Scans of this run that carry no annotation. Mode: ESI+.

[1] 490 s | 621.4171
strong (>30%): 284.2953 621.4110
medium (5-30%): 88.0776 102.0899 135.1135 139.0727 140.0791 172.0881 210.0217 231.2025 281.1796 284.1324 296.3367 307.1855 316.2123 340.3411 355.0766 435.3277 458.4070 509.3052 618.4871 619.4097

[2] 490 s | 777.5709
strong (>30%): 441.2965 777.5630
medium (5-30%): 117.0952 150.0936 174.0020 235.9262 236.9422 264.1447 282.2820 416.2687 441.3452 442.3204 477.2310 493.3123 571.3521 617.2529 677.4152 699.4781 723.4088 773.9968 774.5570 775.4564

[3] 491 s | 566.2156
strong (>30%): 163.0766 276.9726 289.9815 304.9979 566.2111
medium (5-30%): 121.1003 133.0995 135.0817 149.0616 164.0768 174.0861 178.0970 246.9650 248.9751 262.2149 290.9771 306.0046 480.1138 487.4946 522.1460 563.3755 564.3678

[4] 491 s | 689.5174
strong (>30%): 689.5121
medium (5-30%): 109.1036 178.0659 193.1525 223.0592 229.1010 299.0668 308.1491 311.9515 322.1969 336.2950 404.3479 463.5307 491.4532 493.6529 524.8418 548.8802 591.3481 598.7082 685.9271 686.6779 687.4485

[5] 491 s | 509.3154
strong (>30%): 509.3170
medium (5-30%): 132.9890 134.9979 196.1068 222.0941 226.8922 287.2697 296.8063 307.8103 318.7926 357.7821 381.7952 403.2241 408.7904 457.2871 461.5360 465.3064 466.2900 467.3479 472.1620 483.2238 507.3202

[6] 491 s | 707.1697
strong (>30%): 705.5107 707.1653
medium (5-30%): 69.0662 147.0660 148.0113 209.0078 225.0418 225.0731 237.1599 256.9615 285.0071 287.0099 293.2238 301.0574 355.0665 357.0637 359.0684 425.2708 430.0803 447.1927 484.4146 703.3526

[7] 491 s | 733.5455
strong (>30%): 733.5516
medium (5-30%): 111.1236 117.0909 120.0840 159.9476 214.1754 264.0607 394.2898 395.2547 425.1518 466.3760 475.4545 563.3547 568.1977 641.8917 674.4349 677.8299 691.4478 700.4683 730.4101 730.9604 731.4812

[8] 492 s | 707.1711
strong (>30%): 707.1701
medium (5-30%): 110.1481 122.0945 153.0314 213.1106 224.0600 226.0535 239.0977 249.0190 283.0522 284.0470 299.0663 300.0581 323.1513 359.9802 360.0307 433.0798 500.3170 561.3533 637.8135 705.4473 705.5132

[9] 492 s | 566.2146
strong (>30%): 135.0822 136.0806 163.0717 176.1075 178.0993 262.2137 276.9720 289.9761 305.0031 563.3781 564.3704 566.2107
medium (5-30%): 103.0554 161.0887 229.1793 246.9522 277.9760 280.2059 305.9518 306.0036 400.3156 411.0750

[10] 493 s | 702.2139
strong (>30%): 46.9011 150.0531 195.0101 223.0684 225.0454 226.0462 227.0350 266.0371 266.9991 273.6942 281.0514 281.0776 282.0502 285.0074 297.0806 299.0668 355.0672 359.0320 372.0924 429.0998 473.3215 699.5096

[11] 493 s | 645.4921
strong (>30%): 645.4910
medium (5-30%): 107.0824 133.0623 169.0340 171.1078 189.7706 198.9936 200.1267 200.8566 236.1708 253.2105 255.2363 312.3347 331.6791 356.2214 357.2326 495.8086 499.3647 506.3898 626.4196 643.0770 643.4208

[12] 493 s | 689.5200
strong (>30%): 686.4280 689.5124
medium (5-30%): 75.0905 159.1180 166.1303 184.8892 225.0671 313.8878 314.0853 385.1742 420.0822 433.2372 493.3388 499.7206 525.2931 533.6418 556.3613 570.3011 577.2807 605.4179 621.6963 685.6714

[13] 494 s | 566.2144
strong (>30%): 135.0804 163.0760 178.0994 262.2163 276.9729 289.9788 305.0025 563.3770 564.3705 566.2094
medium (5-30%): 150.0661 158.9624 176.1069 177.1180 179.1025 226.9510 246.9618 247.2507 274.9622 277.9779 290.0122 306.0039

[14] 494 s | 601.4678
strong (>30%): 601.4658
medium (5-30%): 98.9888 110.1042 139.0703 152.9625 158.9598 160.0457 214.0821 244.1684 260.1007 285.2558 290.2559 328.1650 346.1735 403.2559 442.3195 444.4400 445.3216 505.2931 598.3915 598.8784 599.5316

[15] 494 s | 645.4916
strong (>30%): 645.4879
medium (5-30%): 129.9878 131.1659 213.0060 235.2388 252.9952 256.1867 283.2526 308.2224 312.3487 347.1777 363.2274 365.1341 393.6971 503.2863 547.7150 594.1778 611.9339 641.9146 642.4059 643.4187 643.5148

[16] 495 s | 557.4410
strong (>30%): 557.4362
medium (5-30%): 108.0836 113.1363 158.9641 166.0893 182.0720 203.0968 233.1434 277.1427 285.8190 289.0704 345.3076 442.8304 443.2326 443.2870 457.4148 499.3204 539.3722 549.0761 554.3793 554.8790 555.3586

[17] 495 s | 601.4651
strong (>30%): 328.1639 601.4662
medium (5-30%): 109.1020 142.1597 158.9674 174.1254 192.0311 265.1615 289.1449 301.2910 329.1668 330.1704 331.0452 344.7937 377.2510 419.8947 430.2557 473.9931 598.4160 599.4149 599.5161 599.8764

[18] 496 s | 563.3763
strong (>30%): 178.0968 276.9719 305.0041 563.3745
medium (5-30%): 135.0846 163.0757 176.1057 177.1147 227.1201 231.9506 246.9676 248.8903 262.2160 271.1124 274.9638 289.9836 307.2798 344.3171 362.8066 525.2906 525.3209 561.3966

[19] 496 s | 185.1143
strong (>30%): 55.9096 96.8735 98.9622 100.9578 118.9678 128.0325 130.0789 140.0441 143.0605 144.0860 153.0585 154.0648 155.0630 156.0793 157.0750 158.0954 159.0829 168.0883 169.0747 170.0743 170.0916 182.0989

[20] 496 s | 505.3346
strong (>30%): 505.3345
medium (5-30%): 81.0169 129.9879 150.9409 164.1125 171.1521 211.9414 271.1976 275.0922 326.6672 331.0778 359.8104 412.1937 421.2328 463.3028 473.3564 481.3094 484.3226 486.4492 501.0297 502.4154 503.3201

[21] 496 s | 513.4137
strong (>30%): 513.4155
medium (5-30%): 110.1022 123.8448 177.1218 180.1784 185.8948 204.1109 208.8871 294.3190 295.1048 301.1254 332.7859 372.7534 382.1961 392.2101 438.6732 444.8098 461.3354 464.4828 498.4806 510.8295 511.3976

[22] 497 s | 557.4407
strong (>30%): 557.4385
medium (5-30%): 123.1150 129.9880 141.9890 235.0377 236.1619 274.9274 311.2701 363.6604 371.9853 372.1696 387.2124 388.2745 414.1237 445.2717 466.7976 489.2807 518.4102 519.4438 554.3544 554.5406 555.4610

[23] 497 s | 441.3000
strong (>30%): 77.0224 106.0614 107.0908 160.0937 174.1282 180.8335 184.0217 184.1000 189.1106 213.1689 214.1406 253.1854 263.1561 272.1262 280.1429 308.3030 325.0292 353.1631 370.1680 386.3278 428.1737 439.3089

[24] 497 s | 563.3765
strong (>30%): 276.9734 305.0030 561.3947 563.3707
medium (5-30%): 105.0696 135.0813 178.0961 217.1979 227.1563 251.0491 262.2146 281.2879 289.9827 290.9925 291.8861 293.8719 306.0057 313.1163 363.1747 389.1103 495.3793 526.3342

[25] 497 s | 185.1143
strong (>30%): 55.0705 106.0634 116.9717 118.9483 126.9763 128.0506 130.0810 143.0749 144.0932 145.0781 155.0609 156.0611 156.0799 157.0736 157.0961 159.1031 167.0707 169.0763 170.0876 170.1097 171.0941 185.1168

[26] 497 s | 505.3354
strong (>30%): 505.3325
medium (5-30%): 134.1022 153.0710 164.0922 172.9667 175.1039 184.8894 203.1566 209.1230 225.9969 234.1445 330.0431 340.0100 384.4601 390.2339 392.3362 401.1966 413.0107 417.3296 465.3504 502.3050 503.3045

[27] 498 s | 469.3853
strong (>30%): 469.3838
medium (5-30%): 122.0924 123.0443 124.0730 148.1373 152.9651 154.9704 158.9675 163.1502 208.1656 243.1744 249.1400 257.1339 264.8700 276.2026 330.7738 354.2860 370.2407 382.2505 386.1830 455.1745 467.3954

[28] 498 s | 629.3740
strong (>30%): 629.3790
medium (5-30%): 107.0866 117.0974 120.9537 124.1151 153.0906 223.1128 269.2609 281.0530 312.3068 327.0776 355.0629 399.7587 508.7083 529.4344 544.2739 578.6592 586.6582 601.7365 626.3850 627.2124 627.3995

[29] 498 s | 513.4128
strong (>30%): 513.4057
medium (5-30%): 117.0910 129.9562 161.1304 175.1487 227.1682 289.1789 292.7674 295.2347 303.1838 311.2806 319.7794 381.3366 381.7915 407.7731 413.2573 415.4126 446.3600 471.3624 510.2627 510.3931 511.3797

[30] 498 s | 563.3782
strong (>30%): 178.0971 563.3718
medium (5-30%): 121.1004 123.1193 163.0790 165.0957 171.1027 177.1165 203.1565 257.2265 271.9095 274.9585 276.9708 288.2354 289.9785 333.1708 386.0891 539.4464 548.9691 560.3815 561.3994 561.5047

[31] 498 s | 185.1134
strong (>30%): 98.9354 116.9510 117.0694 125.0214 126.9740 128.0483 140.0533 143.0701 143.1629 148.9645 154.0649 155.0607 155.9829 156.0631 157.0910 158.0679 167.0809 169.0756 170.0901 172.1248 182.0909 185.1140

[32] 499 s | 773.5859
strong (>30%): 219.1745 773.5875
medium (5-30%): 157.1210 198.8506 215.1407 220.1783 225.0344 342.2007 410.2610 414.7597 415.2666 454.9834 455.3062 494.3210 501.3017 509.3528 618.3961 635.5240 705.0060 720.4626 771.4601 771.5046

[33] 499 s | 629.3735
strong (>30%): 629.3710
medium (5-30%): 133.0784 147.1118 148.9813 151.1292 175.1432 186.0900 195.0073 216.0581 226.9400 235.1350 290.1554 320.1956 399.3366 523.3334 563.3355 590.7042 609.0618 625.4385 625.6575 626.1007 627.4431

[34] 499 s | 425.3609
strong (>30%): 425.3576
medium (5-30%): 123.0883 134.0652 158.1879 172.9900 178.1429 184.8891 211.1192 212.1122 215.1113 270.2053 317.3493 354.1957 355.1478 382.2168 384.2060 391.2693 402.8282 423.1758 423.2044 423.3050 423.3329

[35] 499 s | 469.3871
strong (>30%): 224.1364 306.1990 469.3824
medium (5-30%): 65.8881 129.9849 133.1004 161.1378 163.1526 174.0912 177.1666 203.1194 207.1071 290.7952 311.2943 333.2468 411.1960 426.2931 426.3383 428.2885 447.7356 453.7103 458.1981

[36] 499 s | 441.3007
strong (>30%): 62.9301 107.0968 120.0948 130.9973 144.0692 145.1078 165.0699 171.1156 175.0510 199.1536 219.2086 240.9910 246.1815 271.1418 276.0800 283.2659 316.1485 355.2078 382.2618 428.1292 438.4018 439.3418

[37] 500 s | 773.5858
strong (>30%): 203.1421 219.1741 509.3385 771.4796 773.5866
medium (5-30%): 109.0853 115.0773 162.9696 170.1173 183.8352 194.9628 219.2174 220.1772 303.1904 400.2519 407.2504 438.2309 506.9900 512.6793 551.3400 570.0966 700.4836

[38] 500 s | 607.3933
strong (>30%): 147.0663 221.0861 227.0240 227.9185 267.0029 285.0176 299.0569 327.0767 328.0833 371.1581 383.1283 383.1528 384.1382 439.1969 484.2610 495.2658 496.2659 497.2587 543.2709 551.3587
medium (5-30%): 86.0625 158.8419

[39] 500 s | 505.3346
strong (>30%): 489.3989 503.4030 505.3360
medium (5-30%): 105.0674 184.8972 215.1171 227.1800 252.8780 261.1256 321.0010 368.2821 369.0120 372.2536 406.2870 431.4370 437.2107 465.3533 487.4811 502.3356 503.1746 503.2969 503.3362

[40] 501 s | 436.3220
strong (>30%): 436.3207
medium (5-30%): 380.2566 381.2574 406.2665 420.2889
weak (<5%): 79.8726 117.0564 132.1227 173.8051 185.1220 211.1452 259.1002 286.0396 300.8522 350.1321 350.2185 364.2272 365.2292 382.2672 394.3845 419.9149 421.2863

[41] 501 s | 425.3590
strong (>30%): 407.2959 423.3210
medium (5-30%): 132.9866 171.1156 177.1561 237.1352 269.1986 270.1857 276.1395 285.1852 326.2787 327.1745 349.2033 351.2404 365.2472 375.2434 391.2559 392.2654 393.2794 394.2798 410.3046 423.2290

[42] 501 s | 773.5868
strong (>30%): 219.1753 773.5887
medium (5-30%): 47.9896 140.0531 145.1006 149.0445 164.1124 168.8943 220.1798 247.1121 251.0741 272.1948 356.0674 423.1431 603.4166 628.2939 641.4073 655.4050 697.4896 770.8297 771.1746 771.4847

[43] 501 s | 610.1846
strong (>30%): 122.0945 149.0413 165.0825 188.0963 230.1354 240.0999 266.9947 268.9806 269.0060 281.0538 285.0063 299.0575 326.9693 327.0761 345.2150 355.0708 356.0581 383.1435 439.2016 495.2573 496.2651 552.3193

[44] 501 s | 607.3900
strong (>30%): 129.9864 147.0684 147.1164 149.0421 157.8376 222.0851 251.0403 281.0531 285.0087 326.9640 355.0724 383.1388 400.9810 439.1962 494.2852 495.2625 496.2703 576.8551 604.6737 605.4184
medium (5-30%): 221.0790 275.9213

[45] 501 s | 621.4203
strong (>30%): 76.0837 163.1450 165.1646 215.1346 290.0830 291.9265 327.0809 329.2838 361.2198 383.1368 422.3451 439.2095 449.2779 468.1655 495.2709 532.3322 561.3533 598.9465 608.9391 617.4160 618.4055 619.4243

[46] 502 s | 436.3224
strong (>30%): 436.3196
medium (5-30%): 380.2575 381.2569 406.2705 420.2895 421.2935
weak (<5%): 243.0991 324.1986 338.2137 350.2122 351.2215 356.1988 364.2285 365.2353 378.2394 382.2649 383.2065 404.2451 407.2715 408.2750 422.3024 434.3315

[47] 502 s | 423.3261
strong (>30%): 423.3234
medium (5-30%): 365.2424 391.2594 392.2583 393.2711 407.2928 408.2910
weak (<5%): 138.0909 149.1344 170.1588 248.1340 307.2935 318.2576 318.8011 333.1996 335.2481 351.2250 366.2449 377.2455 385.7603 389.2786 403.2318

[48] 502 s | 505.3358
strong (>30%): 113.0939 119.0936 137.1337 171.0583 174.1831 242.1696 265.3072 267.0379 270.8305 302.3004 323.9066 376.3120 398.0252 450.0506 458.4538 459.2212 463.2937 465.3184 501.3235 502.3337 502.3998 503.3264

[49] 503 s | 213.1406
strong (>30%): 153.0560 156.0832 169.0739 171.1019 182.0827 183.0934 184.0863 185.1030 193.0832 197.1013 203.0968 213.1367
medium (5-30%): 128.0639 146.0925 155.0594 167.0654 168.0718 170.1017 172.1037 180.0767 184.1079 198.1231

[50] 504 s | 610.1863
strong (>30%): 147.0704 149.0404 221.0856 222.0809 227.0792 266.9956 267.9958 281.0500 285.0046 299.0671 355.0631 356.0759 400.9824 402.9908 505.3286
medium (5-30%): 215.2630 265.7482 280.9425 282.0679 300.0500 357.0662 549.6121

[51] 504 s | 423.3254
strong (>30%): 365.2387 392.2632 423.3208
medium (5-30%): 119.1523 138.0932 173.1183 219.1437 240.0958 286.7030 308.7780 311.2732 314.2756 324.2003 366.2416 379.2397 382.3863 391.2661 392.1938 393.2745 407.2947 408.2917 421.2393

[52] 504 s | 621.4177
strong (>30%): 621.4182
medium (5-30%): 106.9568 129.9852 149.1295 161.1074 256.0178 256.2503 261.1063 316.1201 328.0786 340.3528 344.3058 381.0486 429.0095 466.2983 517.0055 556.3329 611.8844 617.4504 618.4149 619.3979 619.9009

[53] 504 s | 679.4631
strong (>30%): 679.4574
medium (5-30%): 129.9889 157.9476 236.9850 265.0965 309.7756 417.2199 445.2836 495.2546 512.2692 551.3352 553.3325 567.3768 594.0078 597.3157 643.9199 653.7906 675.6392 677.3682 677.4496 677.5806 677.9485

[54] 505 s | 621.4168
strong (>30%): 563.3553 618.4660 621.4158
medium (5-30%): 158.9648 165.1569 191.1027 203.0712 204.1959 213.0118 222.1504 264.1479 316.8461 344.3354 353.2300 384.1436 471.1805 551.3541 551.4709 553.3842 618.4299 619.1630 619.3915

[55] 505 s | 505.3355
strong (>30%): 505.3299
medium (5-30%): 97.0537 109.1061 167.9876 184.8820 186.9489 218.2108 227.1350 243.1183 259.1130 273.2038 284.2885 296.1551 334.1521 357.2777 426.8193 463.3291 467.3219 484.4757 491.3559 502.3401 502.5193

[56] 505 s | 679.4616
strong (>30%): 677.4991 679.4584
medium (5-30%): 115.0731 117.0899 129.9887 134.1113 219.0583 233.1494 305.0995 387.0279 415.1729 439.2148 455.1996 458.2323 489.2097 511.2608 567.3132 631.4409 648.1086 667.0995 676.4398 677.7777

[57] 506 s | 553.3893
strong (>30%): 551.3445 553.3928
medium (5-30%): 107.9720 109.1020 117.9605 119.9532 147.0709 153.1596 158.9675 163.0737 165.0957 270.3135 290.1375 297.2386 298.3446 300.0521 332.3358 353.2191 354.2073 479.3642 551.6230 551.7004

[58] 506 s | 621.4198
strong (>30%): 621.4165
medium (5-30%): 107.9741 110.0959 123.9400 133.9801 172.1405 216.9294 225.2404 234.9491 238.9318 242.2380 257.1850 308.2680 311.2987 359.2067 375.2051 449.2239 512.2744 553.3145 583.3369 619.4189 619.4895

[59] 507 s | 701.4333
strong (>30%): 701.4263
medium (5-30%): 184.8862 193.0226 209.0222 215.1407 226.9461 250.1766 260.0688 265.9627 461.6944 500.4198 525.3665 618.4060 622.8734 667.4189 683.4328 693.3964 695.9406 698.1896 698.4549 698.7103 699.4819

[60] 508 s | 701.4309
strong (>30%): 701.4263
medium (5-30%): 117.0888 129.9879 158.9625 226.9538 341.1118 350.1660 355.0806 368.2749 373.7339 377.2318 391.9144 439.1485 448.7895 455.1873 604.3171 614.3591 677.4675 697.5797 698.2737 699.4443 699.9261

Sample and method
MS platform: maXis
Run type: standard
Dose: 10 µM
Extract: methanol
Dataset: NIH Pharmacologically Active Library
